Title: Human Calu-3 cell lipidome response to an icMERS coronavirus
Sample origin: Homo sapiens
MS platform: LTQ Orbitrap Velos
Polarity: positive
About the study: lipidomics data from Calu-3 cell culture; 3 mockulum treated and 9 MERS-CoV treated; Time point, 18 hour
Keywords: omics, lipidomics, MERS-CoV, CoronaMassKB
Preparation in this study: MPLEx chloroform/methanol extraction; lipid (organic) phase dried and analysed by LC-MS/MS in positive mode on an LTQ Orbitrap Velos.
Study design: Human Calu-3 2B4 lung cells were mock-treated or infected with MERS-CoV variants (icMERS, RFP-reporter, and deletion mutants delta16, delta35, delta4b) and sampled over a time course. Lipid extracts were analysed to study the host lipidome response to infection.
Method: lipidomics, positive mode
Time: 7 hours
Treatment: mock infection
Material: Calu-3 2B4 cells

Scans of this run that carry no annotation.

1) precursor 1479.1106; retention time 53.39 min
+ [up to 10%]	736.7682 774.6270
++ [10 to 50%]	722.5997 735.6859 773.7558
+++ [over 50%]	720.6052 721.6295 758.6077 759.6676 760.6461

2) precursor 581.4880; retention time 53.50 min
+ [up to 10%]	185.0913 277.2902 562.8513 564.5896
++ [10 to 50%]	267.2210 283.1574 489.5071 525.3253 563.5763
+++ [over 50%]	279.2708

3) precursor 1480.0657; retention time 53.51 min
+ [up to 10%]	704.7172 721.7350 759.7146 975.6947
++ [10 to 50%]	690.6077 722.7815 760.6772 761.7103 806.7915
+++ [over 50%]	792.6195

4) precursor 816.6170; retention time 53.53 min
+ [up to 10%]	97.1005 146.9815 500.6636 536.7402 631.5579 633.5079 757.5019
++ [10 to 50%]	605.5479 718.4833
+++ [over 50%]	184.0727

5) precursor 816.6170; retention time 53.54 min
+ [up to 10%]	629.6368 756.5928 798.6925
++ [10 to 50%]	183.9576 630.5959 718.5240 757.5602 758.5895
+++ [over 50%]	605.5898 631.5933

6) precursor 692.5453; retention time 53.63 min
+ [up to 10%]	185.9896 450.3422 451.3348 452.3496
++ [10 to 50%]	184.9946
+++ [over 50%]	184.0321

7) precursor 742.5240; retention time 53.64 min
+ [up to 10%]	315.2789 537.4856 600.5049 683.4597
++ [10 to 50%]	146.9815 313.2728 314.2764 559.4679
+++ [over 50%]	184.0728 601.5077

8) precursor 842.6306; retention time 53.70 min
+ [up to 10%]	629.6270 631.6236 782.6661 824.6705
++ [10 to 50%]	655.6144 656.6321 783.5916 784.6038
+++ [over 50%]	183.9884 657.6575

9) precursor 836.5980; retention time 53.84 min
+ [up to 10%]	186.0341 208.0009 629.7808 738.7203 749.5824 754.7100
++ [10 to 50%]	185.0107
+++ [over 50%]	184.0027 651.6203

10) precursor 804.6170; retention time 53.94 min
+ [up to 10%]	183.9691 621.5267 649.5945 744.6794 761.4337
+++ [over 50%]	605.6054 745.5775 746.6403

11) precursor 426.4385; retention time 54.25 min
+ [up to 10%]	324.3298 356.4410 410.2947
++ [10 to 50%]	170.1952 259.2164 268.3351 338.4063 366.3347
+++ [over 50%]	408.3948 409.4113

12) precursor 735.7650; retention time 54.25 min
+ [up to 10%]	186.0769
++ [10 to 50%]	185.0763 368.3870
+++ [over 50%]	184.0726

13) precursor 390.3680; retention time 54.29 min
+ [up to 10%]	95.0847 163.1502 224.0915 229.7635 266.8690 308.8450 330.9612 379.3638
+++ [over 50%]	292.2986 390.3694

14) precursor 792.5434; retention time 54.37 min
+ [up to 10%]	605.7023 606.7078
++ [10 to 50%]	184.0475 607.6691
+++ [over 50%]	651.6277

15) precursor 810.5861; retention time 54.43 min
+ [up to 10%]	185.9803 750.5970 751.5720
++ [10 to 50%]	184.9965
+++ [over 50%]	184.0011

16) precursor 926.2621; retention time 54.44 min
+ [up to 10%]	184.0710 286.9875 665.5472
++ [10 to 50%]	281.0502 341.0151 355.0701 356.0698 357.0674 643.5601
+++ [over 50%]	283.0179

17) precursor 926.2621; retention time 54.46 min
++ [10 to 50%]	355.0401 356.0560 357.0639 371.0437 373.0847 429.0851 430.0835 431.0901 445.1480
+++ [over 50%]	891.0610

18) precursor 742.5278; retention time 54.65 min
+ [up to 10%]	683.5060
++ [10 to 50%]	183.9983 682.5396
+++ [over 50%]	601.5699

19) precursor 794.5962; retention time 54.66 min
+ [up to 10%]	185.9922 652.6247 653.6062
++ [10 to 50%]	184.9883 611.5624
+++ [over 50%]	184.0223 735.5416

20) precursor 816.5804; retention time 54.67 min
+ [up to 10%]	605.6593 718.6165 755.6404 773.5657
++ [10 to 50%]	550.3976 675.6233
+++ [over 50%]	184.0121 631.6736 756.6400 757.5943

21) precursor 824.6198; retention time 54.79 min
+ [up to 10%]	184.9909 641.5818 723.6743
++ [10 to 50%]	183.9856 625.6748 742.6394 765.6572 766.6659 806.7966
+++ [over 50%]	639.6352

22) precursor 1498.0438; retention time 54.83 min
++ [10 to 50%]	731.6210 748.8171 749.6982 767.7299 780.6686 792.6300 949.6912 950.8289
+++ [over 50%]	732.7241 766.6411

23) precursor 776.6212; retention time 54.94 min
+ [up to 10%]	95.0847 124.9994 187.0805 385.2721 386.2755 387.2780 635.4927
++ [10 to 50%]	185.0764 186.0770
+++ [over 50%]	184.0726

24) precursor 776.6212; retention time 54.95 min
+ [up to 10%]	718.6061
++ [10 to 50%]	183.9696 390.3156 391.2797 392.3603 607.6526 635.5920 758.5626
+++ [over 50%]	577.5689 591.5868

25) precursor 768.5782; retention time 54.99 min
+ [up to 10%]	185.9558 526.3408 527.3579 626.5726 708.5594
++ [10 to 50%]	184.9639 627.5698 709.5343
+++ [over 50%]	183.9883

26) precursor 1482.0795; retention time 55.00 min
++ [10 to 50%]	735.6433 736.7230 741.7159 747.8002 748.6669 764.7953
+++ [over 50%]	716.6624 717.7336 766.7463 767.7523

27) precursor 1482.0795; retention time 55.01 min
++ [10 to 50%]	734.6406 740.6694 764.7015
+++ [over 50%]	716.6401 735.6052 736.6446 746.7064 747.6547 748.6222 766.6618

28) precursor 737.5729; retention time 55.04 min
+ [up to 10%]	124.9993 187.0805
++ [10 to 50%]	185.0763 186.0771
+++ [over 50%]	184.0727

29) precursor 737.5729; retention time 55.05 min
+ [up to 10%]	186.9406
++ [10 to 50%]	184.9725 185.9727
+++ [over 50%]	183.9601

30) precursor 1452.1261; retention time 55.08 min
+ [up to 10%]	716.6912 719.6494 735.6613 901.7487 917.7122 1393.1715
++ [10 to 50%]	732.7359 748.6711
+++ [over 50%]	718.6559 734.6487

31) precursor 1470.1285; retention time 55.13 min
+ [up to 10%]	748.6792 750.6711 917.7019 918.7307 919.7052 1411.2439
++ [10 to 50%]	749.6616
+++ [over 50%]	734.6983 735.6711 736.6375

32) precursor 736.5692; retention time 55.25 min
+ [up to 10%]	124.9994
++ [10 to 50%]	185.0763 186.0770
+++ [over 50%]	184.0726

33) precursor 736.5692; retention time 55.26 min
++ [10 to 50%]	185.0466 186.0353
+++ [over 50%]	184.0697

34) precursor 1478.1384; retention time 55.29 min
+ [up to 10%]	717.8635 901.7247 943.7096 1419.2061
++ [10 to 50%]	732.6882 734.6958 744.6851 774.7039
+++ [over 50%]	718.6949 760.6774

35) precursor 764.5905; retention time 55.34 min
+ [up to 10%]	124.9992 187.0803
++ [10 to 50%]	185.0763 186.0770
+++ [over 50%]	184.0726

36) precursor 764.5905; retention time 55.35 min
++ [10 to 50%]	184.9656 185.9747 187.0521 705.5208
+++ [over 50%]	183.9787

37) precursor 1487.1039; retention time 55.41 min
++ [10 to 50%]	599.7366 724.8726 726.5348 742.6720 744.6455 757.7513 768.7675 782.7590 783.5891
+++ [over 50%]	718.7958

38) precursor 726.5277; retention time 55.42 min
+ [up to 10%]	601.5608 667.6437
++ [10 to 50%]	361.2920 362.2883 363.2894 366.2502 707.6130 708.5927
+++ [over 50%]	364.2999 365.2618

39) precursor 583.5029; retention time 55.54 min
+ [up to 10%]	267.2217 277.2581 287.2598 509.5258
++ [10 to 50%]	203.1770 269.2177 285.2295 491.5711 565.6016
+++ [over 50%]	279.2925

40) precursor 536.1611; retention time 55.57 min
+ [up to 10%]	223.0630 344.9753
++ [10 to 50%]	147.0652 149.0444 221.0839 299.0606 326.9647 341.0168 415.0354
+++ [over 50%]	281.0502

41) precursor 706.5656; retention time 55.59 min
+ [up to 10%]	268.2163 420.2783 663.5294
+++ [over 50%]	183.9705 266.2105

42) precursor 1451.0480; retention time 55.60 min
++ [10 to 50%]	364.2341 365.2432 724.5344 727.5602 760.5897 947.7858 948.8429 949.8276
+++ [over 50%]	725.5731 726.5604

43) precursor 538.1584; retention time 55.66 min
++ [10 to 50%]	147.0652 282.0508 299.0605 300.0613 301.0580 343.0146
+++ [over 50%]	149.0444 281.0503 283.0475 417.0333

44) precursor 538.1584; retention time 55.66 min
+ [up to 10%]	282.0959 299.0897 504.3233 520.3146
++ [10 to 50%]	281.0775 283.1033 505.2076
+++ [over 50%]	521.2124

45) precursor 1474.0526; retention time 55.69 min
++ [10 to 50%]	364.3235 724.5104 744.7582 745.6410 768.5890 769.7385 782.7175
+++ [over 50%]	725.7002 750.6595 751.7065

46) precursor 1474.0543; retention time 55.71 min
++ [10 to 50%]	364.3129 387.3810 609.5829 723.7959 732.7388 744.8244 768.6068 946.8313
+++ [over 50%]	724.5928 750.6655

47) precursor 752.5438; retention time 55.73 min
++ [10 to 50%]	366.2676 387.3174 389.3173 390.3037 391.2806 392.2906
+++ [over 50%]	364.2990 365.2784 388.3029 734.6234

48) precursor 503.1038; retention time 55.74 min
+ [up to 10%]	359.0274
++ [10 to 50%]	221.0837 299.0605 326.9645 341.0166 344.9750 415.0352
+++ [over 50%]	147.0652 149.0444 281.0501

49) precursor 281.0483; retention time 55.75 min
+ [up to 10%]	149.1050 156.1557 165.1333 221.1877
++ [10 to 50%]	170.1728 246.2684 265.0406
+++ [over 50%]	245.3084 263.3019 264.2228

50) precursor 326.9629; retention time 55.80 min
++ [10 to 50%]	132.9555 185.0258 208.1800 211.1945 265.2693 269.2393 308.3715
+++ [over 50%]	251.0440 266.9440 309.2957

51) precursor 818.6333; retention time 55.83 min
+ [up to 10%]	504.4134 552.4119 632.6539 758.5601
++ [10 to 50%]	605.6814 633.6354 677.6367 759.5389
+++ [over 50%]	183.9487 760.6156

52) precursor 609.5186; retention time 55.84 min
+ [up to 10%]	203.1043 285.2348 287.2509 311.2002 517.6210 535.5396
++ [10 to 50%]	269.1975 305.2582 591.6058
+++ [over 50%]	279.2242

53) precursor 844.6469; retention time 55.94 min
+ [up to 10%]	96.9410 106.0637 314.3405 486.1418 639.5584 761.3282
++ [10 to 50%]	146.9811 661.5427 785.5275
+++ [over 50%]	184.0726

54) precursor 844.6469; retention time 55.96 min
+ [up to 10%]	183.9631 631.7457 661.6339 782.6857
++ [10 to 50%]	659.6635 784.5812 826.8210
+++ [over 50%]	785.5814 786.6584

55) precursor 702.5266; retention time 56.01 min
+ [up to 10%]	184.0727 340.2891 366.2658 561.5177 684.5170
++ [10 to 50%]	364.2596 365.2627
+++ [over 50%]	337.2720 338.2754 339.2786

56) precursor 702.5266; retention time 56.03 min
+ [up to 10%]	363.2853 391.3090
++ [10 to 50%]	337.2904 338.2910 339.2881 561.5821 684.6068
+++ [over 50%]	364.3055 365.2976 366.2874

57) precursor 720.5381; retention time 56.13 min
+ [up to 10%]	125.0000 186.0768
++ [10 to 50%]	185.0762 579.5223
+++ [over 50%]	184.0726

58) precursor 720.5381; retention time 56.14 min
+ [up to 10%]	185.0160
++ [10 to 50%]	184.0177 577.6298 578.7054
+++ [over 50%]	579.6328

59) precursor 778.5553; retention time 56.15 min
+ [up to 10%]	637.5826 719.5209
++ [10 to 50%]	387.3083 388.3120 389.3026 760.6072
+++ [over 50%]	390.3041 391.2968 392.2767

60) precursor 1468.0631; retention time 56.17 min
++ [10 to 50%]	707.7417 708.6854 718.5852 734.7290 749.9732 760.5591 761.6414 762.6456
+++ [over 50%]	577.5612 750.6378

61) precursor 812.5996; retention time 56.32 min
+ [up to 10%]	185.9954 605.6098 627.6333 725.5948 751.5881 753.5906
++ [10 to 50%]	184.9931 752.6180
+++ [over 50%]	184.0299

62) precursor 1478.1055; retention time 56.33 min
+ [up to 10%]	969.6163
++ [10 to 50%]	692.7280 732.8091 744.8268 774.6481 786.7294 943.7415 1419.1797
+++ [over 50%]	718.7078 760.7349

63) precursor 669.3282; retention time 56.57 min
+ [up to 10%]	653.2925
++ [10 to 50%]	277.2819 296.2280 339.9871 651.5488 652.3621
+++ [over 50%]	295.2635

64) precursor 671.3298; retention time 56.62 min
+ [up to 10%]	277.2896 278.3137 340.9845 652.6967
++ [10 to 50%]	296.2479 297.2549 340.0294 341.9613
+++ [over 50%]	295.2253 654.1653

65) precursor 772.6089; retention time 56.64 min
+ [up to 10%]	185.9864 414.2768 649.5846 712.5725 713.5388 772.6182
++ [10 to 50%]	184.9717 631.5837
+++ [over 50%]	183.9959 729.5459

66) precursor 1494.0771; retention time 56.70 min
++ [10 to 50%]	627.5735 726.5157 733.6562 748.7827 768.7706
+++ [over 50%]	603.5734 734.6350 744.5963 750.6340 760.6312

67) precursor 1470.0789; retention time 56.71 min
+ [up to 10%]	363.2700 604.2208 745.3896 966.0376 1329.0038
++ [10 to 50%]	364.2090 966.8893
+++ [over 50%]	603.5182 726.5244 744.5765

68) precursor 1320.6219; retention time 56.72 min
++ [10 to 50%]	744.4846 760.6711 792.8314 866.5189 936.7450 1179.6189 1187.3870
+++ [over 50%]	900.5965 1223.5193 1302.1337

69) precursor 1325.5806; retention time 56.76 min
++ [10 to 50%]	540.7327 732.5113 758.5253 787.7153 1184.0369 1277.7346 1307.4946 1308.3357
+++ [over 50%]	760.6949 786.7307

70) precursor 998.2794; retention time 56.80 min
++ [10 to 50%]	281.0401 340.9792 355.0636 371.0564 445.2138 962.4692 980.8975
+++ [over 50%]	429.0782 503.1239 963.3112

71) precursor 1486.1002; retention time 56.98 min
+ [up to 10%]	732.7916 783.6824
++ [10 to 50%]	577.7697 627.7774 719.7266 782.7507 1428.2965
+++ [over 50%]	718.6257 768.6499 769.7293

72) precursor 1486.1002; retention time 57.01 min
+ [up to 10%]	577.5927 732.6165 741.6655 767.6950 782.7118 951.6964 1427.2032
++ [10 to 50%]	627.6527
+++ [over 50%]	718.6321 768.6177

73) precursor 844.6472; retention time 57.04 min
+ [up to 10%]	97.0997 109.1006 146.9813 308.0010 462.3324 661.5452 785.5314
++ [10 to 50%]	310.0027 659.5941
+++ [over 50%]	184.0727

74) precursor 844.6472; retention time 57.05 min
+ [up to 10%]	183.9601 462.3486 645.7422 703.6146 784.5445 826.7556
++ [10 to 50%]	785.6146 786.7666
+++ [over 50%]	659.6495

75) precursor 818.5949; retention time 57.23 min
+ [up to 10%]	508.4382 676.6365 677.6289 774.6140 775.6569
++ [10 to 50%]	550.3951 758.7088
+++ [over 50%]	184.0122 633.6371 759.6175

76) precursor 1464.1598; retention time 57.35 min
+ [up to 10%]	718.6709 745.6598 746.6727 927.6896 1405.1156
++ [10 to 50%]	719.8979 734.6805 758.6882
+++ [over 50%]	720.6901 744.6912

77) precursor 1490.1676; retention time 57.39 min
+ [up to 10%]	927.7631 928.7734 929.7555 1431.1920
++ [10 to 50%]	758.6802 759.7216 760.7112
+++ [over 50%]	744.7293 745.7347 746.6958

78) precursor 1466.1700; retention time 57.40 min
++ [10 to 50%]	722.6600 734.6533 744.6560 759.6765 760.7478 1407.1458
+++ [over 50%]	720.6980 721.6824 745.7169 746.7028

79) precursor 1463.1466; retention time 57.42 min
+ [up to 10%]	742.5840
++ [10 to 50%]	732.6519 733.6508 743.6436 758.6535 759.6509
+++ [over 50%]	718.6218 719.6235 744.6662 745.6345

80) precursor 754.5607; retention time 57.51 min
++ [10 to 50%]	366.2665 389.3332 391.3403 613.5923 695.5239 736.6476
+++ [over 50%]	364.2645 365.2761 390.3254 711.5695

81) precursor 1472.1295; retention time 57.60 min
++ [10 to 50%]	722.6136 723.7651 725.7881 740.5244 749.8762 751.7726 768.6875 1126.7275
+++ [over 50%]	750.8630 796.6860

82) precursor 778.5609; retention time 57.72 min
++ [10 to 50%]	385.2837 386.2923 387.2895 389.3425 394.2802 759.6074 760.6089
+++ [over 50%]	390.2928 392.3132 393.3014

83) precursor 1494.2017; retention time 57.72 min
+ [up to 10%]	762.6733 929.7455 930.7571 931.7170 1435.2944
++ [10 to 50%]	760.6625 761.7000
+++ [over 50%]	746.7516 747.7038 748.6510

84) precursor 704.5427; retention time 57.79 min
+ [up to 10%]	391.2632 563.6094
++ [10 to 50%]	339.2796 340.2750 341.2747 685.5886 686.5823
+++ [over 50%]	364.2729 365.2388 366.2303

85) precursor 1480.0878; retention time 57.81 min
++ [10 to 50%]	733.6302 747.6782 748.6359 774.7154 777.6770 778.7626
+++ [over 50%]	720.6339 734.6793 746.6274 760.7474

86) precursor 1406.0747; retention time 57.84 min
++ [10 to 50%]	339.2949 364.2824 365.2934 561.5837 562.6366 925.8807 926.8726
+++ [over 50%]	702.6282 703.6409 704.6271

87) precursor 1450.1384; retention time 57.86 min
+ [up to 10%]	704.7173 718.7590 744.9578 745.7159
++ [10 to 50%]	746.7124
+++ [over 50%]	747.7248 748.7015

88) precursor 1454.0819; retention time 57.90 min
+ [up to 10%]	339.2309 392.2470 561.5966 611.5322 924.7679
++ [10 to 50%]	364.2251 389.2504 702.5203 974.7155
+++ [over 50%]	752.4846

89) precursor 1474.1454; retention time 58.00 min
++ [10 to 50%]	630.7241 631.6256 702.8380 703.6806 770.8153 771.5609 994.9370 1456.1740
+++ [over 50%]	746.6682 772.7059

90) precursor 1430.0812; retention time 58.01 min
+ [up to 10%]	462.3789 561.6556 710.6825
++ [10 to 50%]	339.3107 364.2943 390.3283 587.6358 950.8563
+++ [over 50%]	702.6296 728.6151

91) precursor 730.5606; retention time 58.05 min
+ [up to 10%]	95.0848 292.2992 293.3004 390.2749 392.2820
++ [10 to 50%]	391.2780
+++ [over 50%]	184.0725 339.2881 340.2914 341.2941

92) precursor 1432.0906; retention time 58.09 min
++ [10 to 50%]	563.5671 702.5811 951.8633 952.8507
+++ [over 50%]	390.2768 703.6254 704.6104 728.5651 729.6208 730.5986

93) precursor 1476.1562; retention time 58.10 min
++ [10 to 50%]	730.5894 747.5219 748.6882 758.7086 774.6339
+++ [over 50%]	732.6031 744.6451 746.6379 772.6572 773.6871

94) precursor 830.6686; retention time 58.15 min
+ [up to 10%]	707.6837
++ [10 to 50%]	183.9871 647.7411 689.7235 772.6209 787.5894 812.8125
+++ [over 50%]	631.6708 645.6779 771.6389

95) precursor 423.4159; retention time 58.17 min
+ [up to 10%]	331.3843 351.4216
++ [10 to 50%]	349.3913
+++ [over 50%]	369.4374

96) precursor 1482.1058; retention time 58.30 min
++ [10 to 50%]	719.7590 734.7821 735.7465 746.8364 747.6230 748.6891 753.6632 1423.1937
+++ [over 50%]	720.6890 762.7169

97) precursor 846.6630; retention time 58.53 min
+ [up to 10%]	124.9994 146.9811 663.5596 787.5516
+++ [over 50%]	184.0726

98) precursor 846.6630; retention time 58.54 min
+ [up to 10%]	659.6965 660.7319 663.6871 705.7525 828.9501
++ [10 to 50%]	183.9977 661.7155 786.6594
+++ [over 50%]	787.6498 788.7018

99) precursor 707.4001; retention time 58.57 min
+ [up to 10%]	583.6931 587.6556 688.9705
++ [10 to 50%]	184.0065 322.0419 333.3431 609.6054 689.8306 690.4724
+++ [over 50%]	351.3648

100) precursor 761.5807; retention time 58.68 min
+ [up to 10%]	184.9775 295.3008 296.2932 636.6025
++ [10 to 50%]	294.2985
+++ [over 50%]	184.0028
